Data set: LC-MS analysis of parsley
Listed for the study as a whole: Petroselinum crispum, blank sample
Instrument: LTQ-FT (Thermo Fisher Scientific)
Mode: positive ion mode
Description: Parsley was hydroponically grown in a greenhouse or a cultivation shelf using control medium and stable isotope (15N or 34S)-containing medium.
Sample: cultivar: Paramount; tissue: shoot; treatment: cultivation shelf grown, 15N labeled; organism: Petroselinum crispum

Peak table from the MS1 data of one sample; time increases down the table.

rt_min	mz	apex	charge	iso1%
9.95	921.4252	1.1e5	-	-
9.95	519.5862	1.0e5	2	44
9.95	1353.9909	9.9e4	-	-
9.95	481.7787	9.8e4	-	-
9.95	751.7699	9.2e4	-	-
9.95	841.1277	9.1e4	-	-
9.95	518.3397	8.9e4	-	-
9.95	517.3467	8.7e4	-	-
9.95	671.9661	8.6e4	-	-
9.95	450.5047	8.5e4	-	-
9.95	1129.4018	8.3e4	-	-
9.95	670.7148	7.4e4	-	-
9.95	565.6045	6.8e4	-	-
9.95	479.8527	6.7e4	-	-
9.95	957.1313	6.6e4	-	-
9.95	611.9535	6.1e4	-	-
9.95	552.8439	6.0e4	-	-
9.95	483.7203	5.9e4	-	-
9.95	517.4707	5.9e4	-	-
9.95	518.7130	5.8e4	-	-
9.95	564.7172	5.8e4	-	-
9.95	208.0394	5.6e4	-	-
9.95	960.9623	5.6e4	-	-
9.95	563.5389	5.3e4	-	-
9.95	540.9328	4.8e4	-	-
9.95	581.9080	4.6e4	-	-
9.95	151.0355	4.5e4	-	-
9.95	521.0901	4.2e4	-	-
9.95	516.8514	4.2e4	-	-
9.97	520.7132	1.3e5	-	-
9.97	677.0196	1.3e5	-	-
9.97	1105.7302	1.2e5	-	-
9.97	1343.8852	1.1e5	-	-
9.97	518.8377	1.0e5	2	54
9.97	674.4833	1.0e5	-	-
9.97	1348.9163	9.1e4	-	-
9.97	482.1012	9.1e4	-	-
9.97	519.9613	8.5e4	-	-
9.97	151.0350	7.3e4	-	-
9.97	234.9609	5.9e4	-	-
9.97	837.2165	5.8e4	-	-
9.97	480.1727	5.8e4	-	-
9.97	562.5119	5.7e4	-	-
9.97	450.7867	5.7e4	-	-
9.97	450.2230	5.4e4	-	-
9.97	400.9382	5.1e4	-	-
9.97	522.2234	4.8e4	-	-
9.97	655.8619	4.8e4	-	-
9.97	213.0180	4.6e4	-	-
9.97	516.7282	4.4e4	-	-
9.97	402.9371	4.3e4	-	-
9.97	670.8371	4.1e4	-	-
9.97	208.0383	3.7e4	-	-
10.00	613.6912	1.1e5	-	-
10.00	966.1188	1.0e5	-	-
10.00	839.1677	1.0e5	-	-
10.00	520.3370	1.0e5	-	-
10.00	480.4930	1.0e5	-	-
10.00	460.7260	7.5e4	-	-
10.00	561.6346	7.1e4	-	-
10.00	840.1467	6.7e4	-	-
10.00	963.5334	6.7e4	-	-
10.00	243.0006	6.0e4	-	-
10.00	559.0191	6.0e4	-	-
10.00	483.9046	6.0e4	-	-
10.00	559.8880	5.5e4	-	-
10.00	218.9827	5.0e4	-	-
10.00	448.2614	4.8e4	-	-
10.00	612.2997	4.3e4	-	-
10.00	582.9079	4.0e4	-	-
10.03	516.2345	6.6e4	-	-
10.03	553.9123	6.0e4	-	-
10.03	266.0185	5.0e4	-	-
10.03	327.9848	4.6e4	-	-
10.03	609.5352	4.6e4	-	-
10.05	441.9295	4.5e4	-	-
10.13	691.1200	6.9e4	-	-
10.13	394.9315	3.6e4	-	-
10.16	614.3334	5.1e4	-	-
10.16	552.9024	4.7e4	-	-
10.75	762.6685	8.4e4	-	-
10.75	594.7452	8.1e4	-	-
10.75	780.6399	8.1e4	-	-
10.75	510.7839	7.9e4	-	-
10.75	528.7559	4.8e4	-	-
10.75	703.6668	4.4e4	1	63
10.75	1132.4616	4.1e4	-	-
10.75	737.6608	3.9e4	1	45
10.75	821.6226	3.9e4	-	-
10.75	652.6994	3.5e4	-	-
10.75	660.6871	3.4e4	-	-
10.75	787.6280	3.4e4	1	79
10.78	862.6041	1.3e5	1	29
10.78	778.6418	1.1e5	-	-
10.78	526.7577	1.1e5	-	-
10.78	678.7068	9.3e4	-	-
10.78	442.7961	8.0e4	-	-
10.78	946.5656	7.9e4	1	48
10.78	1048.4991	7.7e4	1	23
10.78	846.6306	7.3e4	1	24
10.78	798.6124	6.9e4	-	-
10.78	930.5921	6.8e4	1	41
10.78	1046.5010	6.5e4	1	35
10.78	882.5732	6.4e4	-	-
10.78	764.6661	5.9e4	-	-
10.78	1030.5270	5.9e4	1	50
10.78	669.6727	5.8e4	1	65
10.78	668.6741	5.4e4	-	-
10.78	714.6505	5.4e4	-	-
10.78	680.7051	5.2e4	-	-
10.78	837.5961	5.2e4	1	74
10.78	426.8223	5.1e4	-	-
10.78	546.7278	5.1e4	-	-
10.78	753.6350	4.6e4	1	51
10.78	1014.5546	4.6e4	-	-
10.78	584.7125	4.4e4	-	-
10.78	630.6890	4.3e4	-	-
10.78	822.6217	4.2e4	-	-
10.78	661.6852	4.1e4	1	58
10.78	830.6556	4.1e4	-	-
10.78	745.6472	4.1e4	1	54
10.78	921.5580	3.9e4	-	-
10.78	829.6083	3.8e4	1	68
10.78	1016.5512	3.8e4	-	-
10.78	585.7115	3.8e4	1	40
10.78	1114.4895	3.8e4	-	-
10.78	512.7819	3.8e4	-	-
10.78	619.7051	3.6e4	1	60
10.78	702.6665	3.4e4	-	-
10.80	614.3380	8.5e4	-	-
10.80	871.5901	4.1e4	1	71
10.80	596.7433	3.7e4	-	-
10.80	1105.7818	3.7e4	-	-
10.80	342.8609	3.6e4	-	-
10.80	1382.2036	3.6e4	-	-
10.85	1038.4816	4.3e4	-	-
10.85	854.5847	3.8e4	-	-
10.88	976.4479	6.7e4	-	-
10.88	600.7015	6.0e4	-	-
10.88	702.6346	5.0e4	-	-
10.88	364.7909	4.8e4	-	-
10.88	591.6670	3.8e4	-	-
10.88	534.7121	3.7e4	-	-
10.88	720.6068	3.6e4	-	-
10.90	806.5294	1.3e5	-	-
10.90	466.7247	1.0e5	-	-
10.90	212.8424	1.0e5	-	-
10.90	640.6039	9.7e4	-	-
10.90	470.6827	9.3e4	-	-
10.90	616.6755	8.4e4	-	-
10.90	382.7632	7.9e4	-	-
10.90	556.6426	7.5e4	-	-
10.90	706.5931	6.2e4	-	-
10.90	684.6630	5.6e4	-	-
10.90	790.5549	5.5e4	-	-
10.90	432.7269	5.2e4	-	-
10.90	538.6705	4.4e4	-	-
10.90	472.6810	4.0e4	-	-
10.90	876.5147	3.6e4	-	-
10.90	690.6197	3.5e4	-	-
10.90	814.4828	3.4e4	-	-
10.90	801.5730	3.4e4	-	-
10.92	614.3297	1.1e5	-	-
10.92	890.4900	9.3e4	1	25
10.92	724.5650	9.3e4	-	-
10.92	691.1232	9.2e4	-	-
10.92	808.5265	8.2e4	-	-
10.92	622.6316	7.7e4	-	-
10.92	212.8414	7.1e4	-	-
10.92	298.8018	6.3e4	-	-
10.92	448.7524	6.3e4	-	-
10.92	974.4510	5.9e4	-	-
10.92	789.8553	5.3e4	-	-
10.92	618.6733	5.3e4	-	-
10.92	678.6074	5.0e4	-	-
10.92	394.9320	4.5e4	-	-
10.92	858.5427	4.4e4	-	-
10.92	960.4765	4.2e4	-	-
10.92	708.5902	4.1e4	-	-
10.92	812.4859	4.0e4	-	-
10.92	606.6580	3.9e4	-	-
10.92	792.5526	3.8e4	-	-
10.92	774.5804	3.6e4	-	-
10.92	894.4857	3.6e4	-	-
10.92	594.6451	3.5e4	-	-
10.92	636.6257	3.4e4	1	59
10.92	728.5228	3.4e4	-	-
10.95	532.7141	7.2e4	-	-
10.95	516.7399	6.2e4	-	-
10.95	770.6221	5.2e4	-	-
10.95	364.7913	3.7e4	-	-
10.97	884.5339	1.3e5	1	27
10.97	802.5703	1.2e5	1	14
10.97	968.4959	8.3e4	-	-
10.97	700.6371	7.8e4	1	20
10.97	784.5982	6.8e4	-	-
10.97	870.5580	6.6e4	-	-
10.97	768.6245	5.8e4	-	-
10.97	868.5603	5.7e4	1	36
10.97	852.5873	4.0e4	-	-
